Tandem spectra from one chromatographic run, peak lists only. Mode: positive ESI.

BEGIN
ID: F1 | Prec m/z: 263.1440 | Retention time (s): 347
peak & peak_mz & I \\
1 & 245.1625 & 2 \\
2 & 182.1029 & 4 \\
3 & 181.0974 & 100 \\
4 & 164.0744 & 11 \\
5 & 164.0669 & 4 \\
6 & 163.0894 & 8 \\
7 & 153.1026 & 4 \\
8 & 136.0774 & 18 \\
9 & 125.1111 & 2 \\
10 & 108.0836 & 3 \\
END

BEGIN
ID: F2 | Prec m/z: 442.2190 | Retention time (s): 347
peak & peak_mz & I \\
1 & 442.2156 & 100 \\
2 & 413.2249 & 60 \\
3 & 366.1573 & 60 \\
4 & 343.1532 & 69 \\
5 & 306.2212 & 54 \\
6 & 279.1291 & 54 \\
7 & 215.1182 & 60 \\
8 & 213.0942 & 82 \\
9 & 120.0813 & 57 \\
10 & 107.0478 & 57 \\
END

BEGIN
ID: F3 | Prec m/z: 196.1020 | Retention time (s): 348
peak & peak_mz & I \\
1 & 153.0695 & 6 \\
2 & 148.0776 & 7 \\
3 & 123.0105 & 6 \\
4 & 121.1039 & 7 \\
5 & 120.0049 & 8 \\
6 & 114.0589 & 100 \\
7 & 114.0522 & 46 \\
8 & 113.9680 & 12 \\
9 & 82.0345 & 7 \\
10 & 82.0279 & 22 \\
END

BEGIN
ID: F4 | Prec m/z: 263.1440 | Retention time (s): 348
peak & peak_mz & I \\
1 & 182.1011 & 6 \\
2 & 181.0973 & 100 \\
3 & 164.0788 & 5 \\
4 & 164.0707 & 11 \\
5 & 163.0867 & 7 \\
6 & 136.0818 & 7 \\
7 & 136.0739 & 10 \\
8 & 125.1106 & 3 \\
END

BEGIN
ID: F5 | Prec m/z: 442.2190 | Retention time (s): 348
peak & peak_mz & I \\
1 & 424.2312 & 57 \\
2 & 360.1956 & 100 \\
3 & 343.2768 & 60 \\
4 & 310.1294 & 55 \\
5 & 229.7745 & 59 \\
6 & 185.1372 & 86 \\
7 & 171.1068 & 61 \\
8 & 119.0528 & 56 \\
9 & 115.0437 & 83 \\
10 & 112.1103 & 78 \\
END

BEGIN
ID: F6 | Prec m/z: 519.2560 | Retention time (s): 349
peak & peak_mz & I \\
1 & 510.2478 & 80 \\
2 & 500.2376 & 100 \\
3 & 421.3156 & 62 \\
4 & 382.3005 & 67 \\
5 & 381.7048 & 67 \\
6 & 374.1236 & 84 \\
7 & 263.1352 & 64 \\
8 & 121.0457 & 64 \\
9 & 100.1137 & 78 \\
10 & 83.0463 & 70 \\
END

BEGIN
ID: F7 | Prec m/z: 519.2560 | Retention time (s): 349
peak & peak_mz & I \\
1 & 510.3643 & 37 \\
2 & 394.1739 & 43 \\
3 & 342.1722 & 100 \\
4 & 293.1113 & 69 \\
5 & 281.1507 & 41 \\
6 & 259.1084 & 35 \\
7 & 253.0934 & 36 \\
8 & 234.0556 & 37 \\
9 & 112.1178 & 82 \\
10 & 72.0490 & 65 \\
END

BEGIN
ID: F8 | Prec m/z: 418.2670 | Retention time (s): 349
peak & peak_mz & I \\
1 & 418.2615 & 7 \\
2 & 337.2262 & 6 \\
3 & 337.2119 & 7 \\
4 & 336.2177 & 100 \\
5 & 318.2172 & 7 \\
6 & 318.2051 & 23 \\
7 & 300.1976 & 4 \\
8 & 188.1057 & 2 \\
END

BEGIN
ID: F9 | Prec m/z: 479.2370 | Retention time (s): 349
peak & peak_mz & I \\
1 & 397.1356 & 4 \\
2 & 375.1177 & 4 \\
3 & 375.1028 & 4 \\
4 & 345.1342 & 4 \\
5 & 266.1121 & 9 \\
6 & 265.1067 & 100 \\
7 & 215.0495 & 7 \\
8 & 207.0708 & 15 \\
9 & 207.0586 & 13 \\
10 & 189.0515 & 5 \\
END

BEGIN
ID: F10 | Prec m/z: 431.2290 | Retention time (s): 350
peak & peak_mz & I \\
1 & 431.2321 & 4 \\
2 & 417.2529 & 2 \\
3 & 209.1164 & 4 \\
4 & 207.0698 & 4 \\
5 & 113.1131 & 4 \\
6 & 112.1114 & 100 \\
7 & 83.0897 & 2 \\
END

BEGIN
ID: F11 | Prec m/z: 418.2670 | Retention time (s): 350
peak & peak_mz & I \\
1 & 337.2235 & 15 \\
2 & 336.2179 & 100 \\
3 & 319.2141 & 5 \\
4 & 318.2132 & 21 \\
5 & 318.2021 & 11 \\
6 & 300.1910 & 3 \\
7 & 222.1042 & 3 \\
8 & 211.1001 & 3 \\
9 & 112.1135 & 3 \\
10 & 66.0438 & 3 \\
END

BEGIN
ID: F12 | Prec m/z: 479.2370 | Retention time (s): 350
peak & peak_mz & I \\
1 & 462.3177 & 4 \\
2 & 421.1089 & 3 \\
3 & 376.1012 & 3 \\
4 & 305.0977 & 4 \\
5 & 266.1083 & 16 \\
6 & 265.1073 & 100 \\
7 & 215.0587 & 3 \\
8 & 207.0639 & 20 \\
9 & 189.0561 & 4 \\
10 & 149.0226 & 5 \\
END

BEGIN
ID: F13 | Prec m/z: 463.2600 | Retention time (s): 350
peak & peak_mz & I \\
1 & 377.1725 & 100 \\
2 & 363.2277 & 99 \\
3 & 303.3061 & 93 \\
4 & 135.0900 & 83 \\
5 & 101.0826 & 93 \\
END

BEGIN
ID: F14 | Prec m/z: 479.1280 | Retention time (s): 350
peak & peak_mz & I \\
1 & 375.1144 & 5 \\
2 & 315.1942 & 2 \\
3 & 266.1206 & 4 \\
4 & 266.1094 & 6 \\
5 & 265.1072 & 100 \\
6 & 215.0545 & 2 \\
7 & 207.0653 & 16 \\
END

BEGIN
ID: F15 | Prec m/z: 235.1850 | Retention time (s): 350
peak & peak_mz & I \\
1 & 221.1312 & 13 \\
2 & 221.1204 & 23 \\
3 & 158.1054 & 12 \\
4 & 154.1387 & 11 \\
5 & 153.1452 & 43 \\
6 & 153.1353 & 32 \\
7 & 137.1214 & 11 \\
8 & 137.1127 & 11 \\
9 & 136.1109 & 100 \\
10 & 80.0096 & 11 \\
END

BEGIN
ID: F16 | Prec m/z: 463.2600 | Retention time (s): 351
peak & peak_mz & I \\
1 & 316.1656 & 59 \\
2 & 307.2196 & 61 \\
3 & 281.0926 & 58 \\
4 & 229.0578 & 56 \\
5 & 207.0662 & 100 \\
6 & 149.0292 & 77 \\
END

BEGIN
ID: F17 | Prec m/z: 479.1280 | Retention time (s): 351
peak & peak_mz & I \\
1 & 375.1193 & 3 \\
2 & 375.1007 & 3 \\
3 & 337.1548 & 2 \\
4 & 266.1123 & 5 \\
5 & 265.1068 & 100 \\
6 & 215.0560 & 4 \\
7 & 207.0638 & 14 \\
8 & 189.0520 & 2 \\
9 & 164.0806 & 3 \\
END

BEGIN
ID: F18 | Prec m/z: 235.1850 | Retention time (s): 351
peak & peak_mz & I \\
1 & 221.1249 & 8 \\
2 & 207.1051 & 9 \\
3 & 153.1547 & 8 \\
4 & 153.1393 & 50 \\
5 & 137.1159 & 10 \\
6 & 136.1151 & 100 \\
7 & 120.9534 & 8 \\
8 & 91.0540 & 7 \\
9 & 79.0523 & 8 \\
10 & 71.0628 & 28 \\
END

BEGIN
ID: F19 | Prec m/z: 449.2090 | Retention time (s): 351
peak & peak_mz & I \\
1 & 432.2083 & 90 \\
2 & 423.2781 & 66 \\
3 & 420.2474 & 100 \\
4 & 405.2208 & 52 \\
5 & 396.0959 & 72 \\
6 & 366.1537 & 53 \\
7 & 177.0621 & 54 \\
8 & 139.0558 & 60 \\
9 & 89.0615 & 72 \\
10 & 84.0881 & 78 \\
END

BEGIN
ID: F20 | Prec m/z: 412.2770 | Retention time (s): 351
peak & peak_mz & I \\
1 & 394.2868 & 12 \\
2 & 337.2351 & 11 \\
3 & 298.2114 & 27 \\
4 & 298.2002 & 46 \\
5 & 210.1871 & 29 \\
6 & 207.0709 & 11 \\
7 & 207.0606 & 11 \\
8 & 149.0269 & 21 \\
9 & 149.0183 & 16 \\
10 & 126.0934 & 100 \\
END

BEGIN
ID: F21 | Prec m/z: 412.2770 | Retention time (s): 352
peak & peak_mz & I \\
1 & 394.2893 & 9 \\
2 & 372.1931 & 9 \\
3 & 337.2383 & 13 \\
4 & 299.2078 & 9 \\
5 & 298.2035 & 100 \\
6 & 210.1847 & 43 \\
7 & 207.0741 & 8 \\
8 & 149.0249 & 19 \\
9 & 126.0922 & 81 \\
10 & 84.0808 & 8 \\
END

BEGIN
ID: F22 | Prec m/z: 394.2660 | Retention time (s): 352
peak & peak_mz & I \\
1 & 295.1454 & 23 \\
2 & 293.2115 & 100 \\
3 & 283.1837 & 21 \\
4 & 280.1936 & 42 \\
5 & 262.1907 & 25 \\
6 & 208.1692 & 70 \\
7 & 151.1193 & 29 \\
8 & 151.1104 & 36 \\
9 & 110.0972 & 31 \\
10 & 84.0806 & 30 \\
END

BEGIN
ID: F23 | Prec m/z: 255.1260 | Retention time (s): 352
peak & peak_mz & I \\
1 & 253.0875 & 31 \\
2 & 238.1643 & 31 \\
3 & 227.1344 & 31 \\
4 & 184.1165 & 43 \\
5 & 174.0805 & 34 \\
6 & 128.1177 & 88 \\
7 & 84.0869 & 100 \\
8 & 84.0799 & 53 \\
9 & 83.0851 & 42 \\
10 & 67.0533 & 43 \\
END

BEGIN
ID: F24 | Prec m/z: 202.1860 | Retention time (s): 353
peak & peak_mz & I \\
1 & 158.0678 & 100 \\
2 & 150.0412 & 55 \\
3 & 132.0685 & 67 \\
4 & 130.0662 & 57 \\
5 & 128.0668 & 81 \\
6 & 128.0617 & 94 \\
7 & 128.0534 & 45 \\
8 & 127.0575 & 100 \\
9 & 121.0881 & 47 \\
10 & 91.0645 & 67 \\
END

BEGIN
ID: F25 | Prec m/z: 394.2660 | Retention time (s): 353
peak & peak_mz & I \\
1 & 394.2625 & 28 \\
2 & 294.2170 & 18 \\
3 & 293.2105 & 100 \\
4 & 283.1915 & 23 \\
5 & 280.1891 & 40 \\
6 & 208.1685 & 43 \\
7 & 192.1735 & 16 \\
8 & 151.1134 & 75 \\
9 & 110.0962 & 34 \\
10 & 84.0822 & 33 \\
END

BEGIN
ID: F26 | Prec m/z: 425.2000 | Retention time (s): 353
peak & peak_mz & I \\
1 & 390.2645 & 100 \\
2 & 370.1920 & 57 \\
3 & 353.1532 & 68 \\
4 & 269.1124 & 55 \\
5 & 267.1021 & 79 \\
6 & 207.0702 & 55 \\
7 & 204.9778 & 63 \\
8 & 194.1108 & 65 \\
9 & 188.0887 & 56 \\
10 & 184.0339 & 49 \\
END

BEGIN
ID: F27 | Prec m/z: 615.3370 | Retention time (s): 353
peak & peak_mz & I \\
1 & 583.3242 & 11 \\
2 & 454.1178 & 25 \\
3 & 453.1235 & 100 \\
4 & 453.1049 & 27 \\
5 & 399.2144 & 12 \\
6 & 326.1961 & 11 \\
7 & 288.1432 & 28 \\
8 & 265.1164 & 12 \\
9 & 181.0633 & 19 \\
10 & 89.0584 & 10 \\
END

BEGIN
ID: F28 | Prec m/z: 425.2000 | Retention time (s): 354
peak & peak_mz & I \\
1 & 407.3008 & 48 \\
2 & 380.2475 & 41 \\
3 & 367.2181 & 100 \\
4 & 345.2320 & 45 \\
5 & 343.1804 & 79 \\
6 & 342.1801 & 52 \\
7 & 236.0053 & 39 \\
8 & 229.0447 & 63 \\
9 & 112.0935 & 40 \\
10 & 111.0540 & 56 \\
END

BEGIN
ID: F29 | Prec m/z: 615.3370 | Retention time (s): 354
peak & peak_mz & I \\
1 & 597.3173 & 18 \\
2 & 582.9423 & 44 \\
3 & 529.0521 & 15 \\
4 & 453.1165 & 100 \\
5 & 404.1407 & 19 \\
6 & 349.1791 & 26 \\
7 & 288.1510 & 37 \\
8 & 288.1394 & 50 \\
9 & 210.1239 & 17 \\
10 & 89.0643 & 21 \\
END

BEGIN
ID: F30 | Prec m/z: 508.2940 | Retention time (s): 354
peak & peak_mz & I \\
1 & 481.3280 & 89 \\
2 & 470.1942 & 59 \\
3 & 436.3017 & 100 \\
4 & 436.2348 & 55 \\
5 & 426.2654 & 83 \\
6 & 378.1312 & 71 \\
7 & 265.1145 & 60 \\
8 & 231.1368 & 66 \\
9 & 182.1544 & 57 \\
10 & 149.1130 & 57 \\
END

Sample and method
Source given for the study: cover crops
Preparation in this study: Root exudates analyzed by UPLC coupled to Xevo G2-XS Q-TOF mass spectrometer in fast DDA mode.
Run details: material: root exudate
Project: CoverCrop RootExudates LCMS/MS DDA
